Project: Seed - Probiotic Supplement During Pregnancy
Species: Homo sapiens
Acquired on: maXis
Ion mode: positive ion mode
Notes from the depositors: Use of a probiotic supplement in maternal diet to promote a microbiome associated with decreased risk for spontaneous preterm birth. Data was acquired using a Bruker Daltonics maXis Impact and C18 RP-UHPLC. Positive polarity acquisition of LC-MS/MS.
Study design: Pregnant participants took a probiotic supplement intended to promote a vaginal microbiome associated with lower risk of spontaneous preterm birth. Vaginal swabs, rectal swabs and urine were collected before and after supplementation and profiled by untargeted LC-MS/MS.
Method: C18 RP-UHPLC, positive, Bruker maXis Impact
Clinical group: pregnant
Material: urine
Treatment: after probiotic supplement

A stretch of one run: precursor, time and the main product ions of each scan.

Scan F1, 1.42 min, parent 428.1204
Product m/z	I(rel)
145.0294	31
146.0306	6
149.0615	5
177.0547	100
178.0566	12

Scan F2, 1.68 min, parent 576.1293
Product m/z	I(rel)
105.0333	10
174.0222	42
192.0332	47
210.0441	36
218.0124	92
219.0154	10
228.0560	11
236.0228	100
237.0260	11
254.0338	83
255.0372	10
272.0445	11
309.0909	21
327.1023	41
328.1058	8
345.1128	18
353.0821	13
371.0909	11
397.0714	100
398.0744	23
415.0814	87
416.0836	20

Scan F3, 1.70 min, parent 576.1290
Product m/z	I(rel)
105.0332	9
174.0225	45
192.0332	39
210.0434	33
218.0124	98
219.0160	10
228.0536	13
236.0231	100
237.0270	10
254.0336	83
255.0364	9
272.0447	13
309.0912	23
327.1019	44
328.1049	9
345.1129	20
353.0806	12
371.0908	9
397.0711	95
398.0742	22
415.0810	75
416.0853	18

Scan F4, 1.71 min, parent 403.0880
Product m/z	I(rel)
105.0331	17
224.0289	100
225.0317	13
295.1035	7

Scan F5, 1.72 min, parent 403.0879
Product m/z	I(rel)
105.0329	18
224.0289	100
225.0330	11
295.1020	10

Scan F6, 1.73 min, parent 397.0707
Product m/z	I(rel)
105.0323	9
144.0801	79
145.0858	10
165.0172	5
174.0225	91
175.0259	9
192.0331	100
193.0384	7
196.0273	9
206.0129	5
210.0444	41
217.0975	26
218.0129	38
218.0445	4
219.0147	5
228.0543	24
236.0217	40
237.0224	7
254.0341	23
272.0489	6
327.1054	5
345.1155	4

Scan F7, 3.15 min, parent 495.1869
Product m/z	I(rel)
97.0645	19
123.0435	71
173.0945	25
187.1150	14
199.1236	19
203.0734	90
283.1354	55
316.1518	36
317.0976	100
318.1029	25
319.1904	19
437.2393	99
438.2498	32
495.1795	16

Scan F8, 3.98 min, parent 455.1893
Product m/z	I(rel)
165.0930	13
279.1562	100
280.1605	14
455.1853	8

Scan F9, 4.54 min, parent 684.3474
Product m/z	I(rel)
141.0182	6
162.9998	10
181.0094	5
199.0221	62
217.0327	19
355.1719	100
356.1743	10
445.1414	6
463.1439	5

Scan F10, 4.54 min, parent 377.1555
Product m/z	I(rel)
104.9904	10
118.9702	13
120.9860	5
144.9889	5
148.9812	5
159.0036	10
160.9853	5
165.0166	4
178.9922	17
202.9931	11
221.0020	10
239.0118	5
377.1548	100

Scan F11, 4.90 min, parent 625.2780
Product m/z	I(rel)
477.9912	5
540.0068	12
558.0170	4
622.0294	100
623.0323	26

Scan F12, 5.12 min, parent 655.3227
Product m/z	I(rel)
98.9873	14
172.9863	30
186.9916	17
190.9967	25
205.0147	11
233.0058	57
251.0206	17
275.0175	13
293.0295	13
475.2347	14
493.2521	25
535.2645	22
541.2744	100
542.2762	21
553.2697	20
554.2850	12
571.2776	19
593.2125	21
595.2968	79
596.2890	20
611.2343	14
613.2935	45

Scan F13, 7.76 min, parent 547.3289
Product m/z	I(rel)
263.0473	9
319.1100	43
320.1143	5
375.1709	100
376.1726	26
431.2334	37
432.2358	9
487.3004	12
488.2993	6
509.2744	13
510.2872	7

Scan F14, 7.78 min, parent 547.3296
Product m/z	I(rel)
263.0473	12
319.1114	38
320.1179	6
375.1721	100
376.1747	27
431.2357	38
432.2360	14
487.2969	11
488.3020	7
509.2784	11

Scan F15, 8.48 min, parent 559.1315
Product m/z	I(rel)
242.8438	4
559.1308	100

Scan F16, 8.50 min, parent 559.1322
Product m/z	I(rel)
80.9459	3
559.1306	100

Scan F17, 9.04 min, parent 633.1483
Product m/z	I(rel)
633.1473	100
633.4669	4

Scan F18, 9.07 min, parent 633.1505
Product m/z	I(rel)
80.9475	1
357.0640	1
633.1502	100

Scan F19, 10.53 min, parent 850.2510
Product m/z	I(rel)
223.0632	20
266.9999	7
281.0515	22
285.0096	18
297.0847	6
299.0616	30
300.0647	12
341.0197	15
342.0217	8
355.0703	100
356.0717	38
357.0660	23
359.0287	27
360.0263	12
371.1035	39
372.1027	16
373.0976	11
415.0389	8
429.0897	21
430.0874	12
431.0886	8
445.1202	14

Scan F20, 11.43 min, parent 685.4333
Product m/z	I(rel)
216.9238	1
685.4343	100

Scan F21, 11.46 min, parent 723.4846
Product m/z	I(rel)
495.2677	10
551.3275	17
552.3329	5
607.3918	15
608.3952	6
663.4546	9
664.4567	5
685.4348	100
686.4388	35
687.4421	6

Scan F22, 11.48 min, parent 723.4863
Product m/z	I(rel)
107.9667	6
439.1982	5
495.2617	11
496.2704	5
551.3256	14
552.3321	7
607.3870	14
608.3882	10
663.4564	12
664.4514	8
685.4374	100
686.4374	27
687.4313	5
